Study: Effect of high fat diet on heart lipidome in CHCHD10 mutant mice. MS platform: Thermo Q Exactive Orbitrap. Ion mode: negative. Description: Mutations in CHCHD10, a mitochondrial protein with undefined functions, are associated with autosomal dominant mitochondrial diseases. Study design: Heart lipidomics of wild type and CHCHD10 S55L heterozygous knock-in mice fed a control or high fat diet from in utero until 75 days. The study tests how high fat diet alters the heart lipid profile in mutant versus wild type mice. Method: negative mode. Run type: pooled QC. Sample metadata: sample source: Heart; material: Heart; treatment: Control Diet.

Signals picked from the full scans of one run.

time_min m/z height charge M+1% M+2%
14.67 958.5205 8.5e4 1 75 -
14.68 909.5497 7.9e5 1 45 -
14.68 842.5142 3.7e5 - - -
14.68 1288.7357 1.9e5 1 54 -
14.68 1009.4775 1.1e5 - - -
14.68 714.5052 8.9e4 - - -
14.68 819.5171 8.7e4 - - -
14.68 813.5381 8.1e4 - - -
14.68 944.4946 8.0e4 - - -
14.69 926.5824 8.3e4 - - -
14.69 791.5173 2.2e5 - - -
14.69 845.4687 2.2e5 - - -
14.69 910.5059 9.9e4 - - -
14.71 911.5550 1.4e5 - - -
14.71 1010.5353 9.5e4 - - -
14.71 1339.7325 8.9e4 - - -
14.71 866.5287 8.1e4 - - -
14.71 339.1992 2.8e5 1 21 -
14.71 759.5175 2.0e5 - - -
14.71 818.4502 1.1e5 1 35 -
14.71 854.4946 9.8e4 1 71 -
14.72 925.5779 2.3e5 - - -
14.73 446.3759 2.7e5 - - -
14.75 254.0641 1.0e5 - - -
14.76 271.0540 9.5e4 - - -
14.76 694.4740 8.5e4 - - -
14.77 447.3791 8.6e4 - - -
14.79 969.4920 2.0e5 1 69 -
14.79 693.4706 1.7e5 - - -
14.79 891.4766 1.4e5 1 60 42
14.80 918.4948 2.9e5 1 60 -
14.80 917.4819 1.1e5 - - -
14.82 901.5059 9.7e5 1 45 16
14.82 748.5133 2.2e5 1 50 -
14.82 963.4751 1.3e5 1 59 -
14.83 902.5800 2.8e5 - - -
14.84 836.5415 6.6e5 1 47 17
14.84 804.4792 2.0e5 1 50 -
14.84 737.4952 1.5e5 - - -
14.84 968.5622 1.3e5 1 59 -
